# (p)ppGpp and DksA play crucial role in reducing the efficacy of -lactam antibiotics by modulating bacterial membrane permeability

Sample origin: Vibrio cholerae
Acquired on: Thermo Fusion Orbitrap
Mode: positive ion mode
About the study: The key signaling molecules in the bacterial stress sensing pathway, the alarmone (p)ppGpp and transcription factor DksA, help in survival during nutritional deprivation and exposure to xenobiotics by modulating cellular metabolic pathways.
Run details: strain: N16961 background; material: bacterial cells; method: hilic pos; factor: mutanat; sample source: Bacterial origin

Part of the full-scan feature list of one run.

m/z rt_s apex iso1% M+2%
134.0635 479 5.2e3 - -
450.7076 479 4.8e3 - -
196.8779 481 2.9e4 - -
195.1226 481 7.8e3 - -
556.7031 481 6.1e3 - -
416.7282 481 5.9e3 - -
478.7288 481 5.5e3 - -
218.8660 481 4.8e3 - -
136.0618 482 5.5e4 7 -
314.2173 482 1.2e4 - -
334.7824 482 1.1e4 - -
86.0966 482 7.7e3 - -
394.7463 482 5.5e3 - -
432.2382 484 1.4e4 - -
156.0768 484 1.2e4 - -
294.7899 484 1.2e4 - -
103.1231 484 5.3e3 - -
252.8575 484 5.3e3 - -
133.1336 486 1.2e4 - -
370.7199 486 7.6e3 - -
358.7698 486 7.5e3 - -
309.2466 486 6.4e3 - -
113.0710 486 5.3e3 - -
210.8469 488 7.8e3 - -
432.7023 488 5.1e3 - -
392.7489 489 7.2e3 - -
418.7726 489 5.3e3 - -
272.8079 489 5.0e3 - -
74.0966 491 3.7e4 - -
286.7767 491 9.4e3 - -
404.6991 491 4.7e3 - -
216.1707 491 4.6e3 - -
442.6551 493 8.2e3 - -
554.7058 493 6.1e3 - -
390.7695 493 5.9e3 - -
416.7282 493 5.6e3 - -
271.2268 493 5.2e3 - -
336.7878 493 5.2e3 - -
306.2428 495 6.5e3 - -
580.7295 495 5.9e3 - -
195.1222 495 5.6e3 - -
200.1839 495 5.2e3 - -
576.6876 495 5.1e3 - -
298.8136 497 1.4e4 - -
368.7225 497 1.1e4 - -
394.3469 497 6.0e3 - -
530.6793 497 5.5e3 - -
274.2459 497 5.4e3 - -
366.7250 498 1.0e4 - -
344.7431 498 8.6e3 - -
328.7691 498 8.4e3 - -
406.7436 498 4.8e3 - -
430.7047 498 4.6e3 - -
234.8339 500 1.5e4 - -
152.8883 500 8.2e3 - -
142.1339 500 5.4e3 - -
468.6789 500 5.3e3 - -
570.6796 500 5.2e3 - -
144.1384 500 4.9e3 - -
194.1176 502 3.7e4 - -
330.7665 502 6.3e3 - -
306.7872 502 6.0e3 - -
116.0707 504 1.2e4 - -
112.0507 504 1.2e4 - -
284.7794 504 8.5e3 - -
304.7427 504 8.4e3 - -
263.2493 504 8.1e3 - -
350.7565 504 7.6e3 - -
382.7959 504 7.3e3 - -
136.0758 504 5.0e3 - -
133.0972 505 9.7e3 - -
302.7456 505 8.2e3 - -
276.2534 505 7.9e3 - -
292.7980 507 7.7e3 - -
260.1969 509 7.4e3 - -
416.9157 509 5.8e3 - -
280.9833 511 3.0e4 - -
207.0506 511 2.3e4 - -
100.0758 511 1.6e4 - -
354.9157 511 1.5e4 - -
223.0246 511 1.3e4 - -
265.0093 511 1.2e4 - -
191.0767 511 1.0e4 - -
298.9547 511 9.3e3 - -
370.8898 511 9.2e3 - -
85.0649 511 9.1e3 - -
115.0867 511 8.4e3 - -
263.0172 511 8.3e3 - -
185.0687 511 7.4e3 - -
414.8716 511 6.4e3 - -
320.9757 511 6.3e3 - -
305.0276 511 5.8e3 - -
166.0517 511 5.4e3 - -
125.1074 511 4.8e3 - -
84.0809 512 6.5e4 - -
128.0707 512 3.1e4 - -
99.0918 512 2.8e4 - -
296.9572 512 1.7e4 - -
117.1023 512 1.4e4 - -
338.9419 512 1.2e4 - -
282.9805 512 1.1e4 - -
340.9392 512 8.1e3 - -
85.0762 512 8.0e3 - -
336.9495 512 7.7e3 - -
428.8483 512 6.4e3 - -
248.1857 512 5.7e3 - -
412.8742 512 5.3e3 - -
278.9911 512 4.8e3 - -
356.9131 514 1.3e4 - -
189.1598 514 8.1e3 - -
263.2489 514 6.0e3 - -
372.8873 514 5.4e3 - -
247.0938 514 5.2e3 - -
161.1285 514 5.0e3 - -
112.0870 516 2.4e4 - -
70.0653 516 2.3e4 - -
213.0749 516 2.0e4 - -
148.1083 516 9.0e3 - -
251.0308 516 7.7e3 - -
127.0979 518 6.6e4 5 14
129.1136 518 1.3e4 - -
146.0925 518 1.1e4 - -
145.1085 518 1.0e4 - -
235.0568 518 7.7e3 - -
195.1227 518 7.1e3 - -
312.7615 518 4.7e3 - -
232.1656 520 2.9e4 - -
197.1009 520 8.8e3 - -
173.1033 520 6.1e3 - -
174.0874 520 6.0e3 - -
332.8110 521 7.6e3 - -
382.6989 523 1.2e4 - -
221.1384 523 5.8e3 - -
118.0945 525 7.1e3 - -
75.0554 525 4.7e3 - -
415.2116 527 9.5e3 - -
286.7845 527 9.5e3 - -
468.6788 527 6.0e3 - -
102.0551 527 4.5e3 - -
132.1020 528 9.6e3 - -
328.7692 528 6.5e3 - -
382.2815 528 5.7e3 - -
580.7294 528 5.4e3 - -
143.0816 532 4.8e3 - -
114.0663 534 5.5e3 - -
125.0710 534 5.3e3 - -
308.7844 534 5.2e3 - -
226.1591 536 5.1e3 - -
144.1383 536 4.9e3 - -
175.1329 537 1.0e4 - -
251.2047 537 9.2e3 - -
195.1225 537 7.1e3 - -
394.3468 537 4.7e3 - -
169.0374 539 5.3e3 - -
229.1435 539 4.8e3 - -
203.0854 541 9.7e3 - -
137.0459 541 6.6e3 - -
347.3157 541 4.6e3 - -
544.6559 543 4.9e3 - -
252.8627 543 4.5e3 - -
263.2494 544 1.1e4 - -
270.8105 544 9.9e3 - -
668.5913 544 4.8e3 - -
80.9480 544 4.6e3 - -
308.7665 546 1.7e4 - -
175.1329 546 1.2e4 - -
364.7330 546 8.6e3 - -
570.6797 546 5.7e3 - -
283.2130 548 8.3e3 - -
360.7093 548 6.5e3 - -
542.6114 548 5.5e3 - -
538.1624 548 4.6e3 - -
310.7639 550 1.3e4 - -
133.0860 550 6.6e3 - -
209.1536 550 5.2e3 - -
297.2285 551 6.6e4 20 -
226.8208 551 1.6e4 - -
242.2843 551 8.3e3 - -
288.2250 551 5.0e3 - -
370.7200 551 4.8e3 - -
94.9297 555 4.9e4 - -
174.8960 555 2.2e4 - -
684.2030 555 6.9e3 - -
546.6533 555 6.3e3 - -
248.7815 555 5.7e3 - -
306.2640 555 5.6e3 - -
236.8315 557 5.7e3 - -
430.7048 557 5.0e3 - -
268.8314 559 9.8e3 - -
228.8179 560 1.3e4 - -
388.3422 560 5.9e3 - -
434.3127 562 5.7e3 70 -
189.1791 562 5.5e3 - -
384.6963 564 1.3e4 - -
214.8499 564 7.1e3 - -
362.7145 564 6.2e3 - -
406.7435 564 6.2e3 - -
98.0714 564 5.6e3 - -
200.1281 564 5.2e3 - -
346.7405 566 6.9e3 - -
410.7204 567 6.4e3 - -
510.6767 567 5.0e3 - -
294.2915 569 5.6e3 - -
270.8287 571 6.6e3 - -
212.8518 573 2.4e4 - -
195.1227 573 8.0e3 - -
568.6352 573 5.0e3 - -
360.7170 575 7.1e3 - -
611.1849 575 6.1e3 - -
300.8117 575 5.2e3 - -
508.6792 576 4.7e3 - -
227.2006 576 4.6e3 - -
334.7903 578 7.6e3 - -
482.6556 578 6.1e3 - -
608.6355 578 4.8e3 - -
380.6724 580 4.6e3 - -
248.1857 582 4.6e3 - -
188.1757 583 4.5e4 - -
195.1228 583 7.7e3 - -
288.7819 583 5.5e3 - -
392.6517 583 4.9e3 - -
276.2533 587 7.5e3 - -
176.0932 587 6.2e3 - -
570.6797 587 5.7e3 - -
362.7067 587 4.9e3 - -
378.6751 589 6.0e3 - -
306.7400 589 5.1e3 - -
280.2759 589 4.8e3 - -
484.6529 590 6.6e3 - -
376.7880 592 6.0e3 - -
374.7438 592 5.7e3 - -
582.6119 592 4.5e3 - -
436.6471 594 5.1e3 - -
355.0115 594 4.7e3 - -
270.8849 594 4.6e3 - -
158.0965 596 5.8e3 - -
166.0519 596 5.3e3 - -
290.8004 598 1.5e4 - -
420.6731 598 5.6e3 - -
372.3191 599 5.9e3 - -
104.0788 599 5.6e3 - -
263.2493 601 8.4e3 - -
175.1328 601 7.8e3 - -
378.6810 601 5.4e3 - -
115.0503 601 5.1e3 - -
251.9811 603 5.6e3 - -
134.0635 608 5.5e3 - -
372.7462 610 9.7e3 - -
255.2431 612 6.6e3 - -
534.7028 612 5.0e3 - -
124.0394 613 2.6e4 - -
380.7070 615 5.5e3 - -
314.7876 617 1.0e4 - -
351.3300 617 4.9e3 - -
572.6772 619 7.4e3 - -
366.7307 619 6.8e3 - -
75.0554 619 4.9e3 - -
263.2494 622 8.3e3 - -
308.7720 622 8.0e3 - -
520.6294 622 4.8e3 - -
294.2914 622 4.5e3 - -
181.0285 626 5.0e4 - -
200.1282 628 4.8e3 - -
306.7744 629 1.1e4 - -
558.5854 629 6.4e3 - -
598.7012 629 5.1e3 - -
195.1226 631 7.2e3 - -
175.1329 635 1.0e4 - -
544.6558 635 5.3e3 - -
195.1225 637 7.6e3 - -
276.2533 637 7.0e3 - -
232.8418 640 1.1e4 - -
388.3422 640 5.6e3 - -
269.2476 642 4.6e3 - -
266.8392 642 4.6e3 - -
542.6113 642 4.6e3 - -
203.0811 644 8.4e3 - -
314.8449 644 5.8e3 - -
306.7400 645 6.0e3 - -
596.7034 645 5.6e3 - -
213.8473 645 4.5e3 - -
392.6517 647 5.3e3 - -
143.1067 647 4.8e3 - -
263.2493 649 8.1e3 - -
103.0755 652 6.6e4 - -
470.5792 652 7.2e3 - -
360.9781 652 5.1e3 - -
158.1733 654 1.3e4 - -
608.6354 654 5.2e3 - -
392.2878 656 4.9e3 - -
223.0965 656 4.8e3 - -
96.9279 658 1.0e4 - -
289.1412 658 5.1e3 - -
371.1014 660 4.6e3 - -
137.0459 661 5.6e3 - -
234.2428 661 4.7e3 - -
84.0809 661 4.7e3 - -
114.8929 663 5.1e4 - -
250.8653 663 1.0e4 - -
568.6352 663 5.0e3 - -
94.9297 665 4.8e4 - -
300.7534 665 1.2e4 - -
386.6940 665 7.4e3 - -
402.6680 665 7.3e3 - -
510.6767 665 5.4e3 - -
315.2122 665 4.8e3 - -
114.8940 667 2.5e4 - -
203.0855 668 9.1e3 - -
185.1536 668 6.5e3 - -
215.1642 668 4.9e3 - -
408.7411 668 4.6e3 - -
178.8735 670 3.3e4 - -
484.5559 674 5.3e3 - -
380.7069 674 5.3e3 - -
532.5615 674 4.7e3 - -
75.0554 675 4.8e3 - -
250.8079 679 1.5e4 - -
408.6262 679 4.7e3 - -
141.0053 681 5.0e3 - -
562.6272 683 6.6e3 - -
101.0962 684 6.7e3 - -
203.0811 686 1.0e4 - -
328.7355 686 5.1e3 - -
203.0855 688 1.0e4 - -
458.6289 688 6.9e3 - -
115.0948 690 4.8e4 - -
426.6944 690 6.7e3 - -
252.8054 691 7.7e3 - -
457.2716 691 5.2e3 - -
197.1536 691 4.9e3 - -
195.1227 693 9.7e3 - -
570.6797 693 5.5e3 - -
221.1536 695 5.8e3 - -
266.8392 695 4.9e3 - -
263.2494 697 9.7e3 - -
347.3157 697 4.8e3 - -
167.0485 699 5.1e3 - -
94.9297 702 4.7e4 - -
460.6263 702 5.9e3 - -
382.7050 706 6.3e3 - -
276.2533 707 9.7e3 - -
94.9297 709 4.7e4 - -
122.0894 709 7.1e3 - -
123.0917 709 6.8e3 - -
195.1224 711 6.9e3 - -
424.6969 713 6.2e3 - -
270.8850 715 6.4e3 - -
368.8621 715 4.7e3 - -
508.6792 716 6.1e3 - -
136.0618 718 3.3e4 - -
136.1050 718 1.2e4 - -
203.0855 718 1.0e4 - -
340.6855 718 5.7e3 - -
468.5818 720 6.1e3 - -
450.7205 720 5.4e3 - -
484.0759 720 4.9e3 - -
195.1227 722 8.0e3 - -
289.1412 722 5.1e3 - -
376.9289 725 5.2e3 - -
203.0811 729 8.4e3 - -
125.1074 729 5.5e3 - -
87.0442 729 4.6e3 - -
345.0871 734 4.9e3 - -
304.7480 736 8.0e3 - -
252.8627 736 5.2e3 - -
175.1329 738 9.7e3 - -
352.7619 738 6.0e3 - -
104.0788 738 4.8e3 - -
434.7466 741 5.7e3 - -
127.0867 743 5.1e3 - -
160.9014 745 6.4e4 - -
139.1118 745 4.6e4 - -
350.7642 747 9.3e3 - -
596.7033 747 5.0e3 - -
374.6860 748 6.0e3 - -
257.2475 754 8.4e3 - -
290.2771 754 7.4e3 - -
195.1223 754 5.7e3 - -
263.2492 755 9.6e3 - -
181.0285 759 4.9e4 - -
324.7114 759 4.7e3 - -
195.1228 762 8.1e3 - -
320.7221 766 6.9e3 - -
127.1231 766 6.3e3 - -
544.6559 766 5.1e3 - -
289.2738 768 3.0e4 - -
263.2493 768 7.6e3 - -
150.0267 770 5.0e3 - -
236.8315 770 4.6e3 - -
610.6331 771 4.9e3 - -
102.0551 771 4.6e3 - -
351.3299 773 5.1e3 - -
155.1067 773 4.8e3 - -
299.2581 773 4.7e3 - -
277.2653 777 2.4e4 - -
408.6261 777 5.7e3 - -
146.1652 778 1.1e4 - -
124.0244 778 9.4e3 - -
380.7069 778 6.3e3 - -
195.1225 780 8.0e3 - -
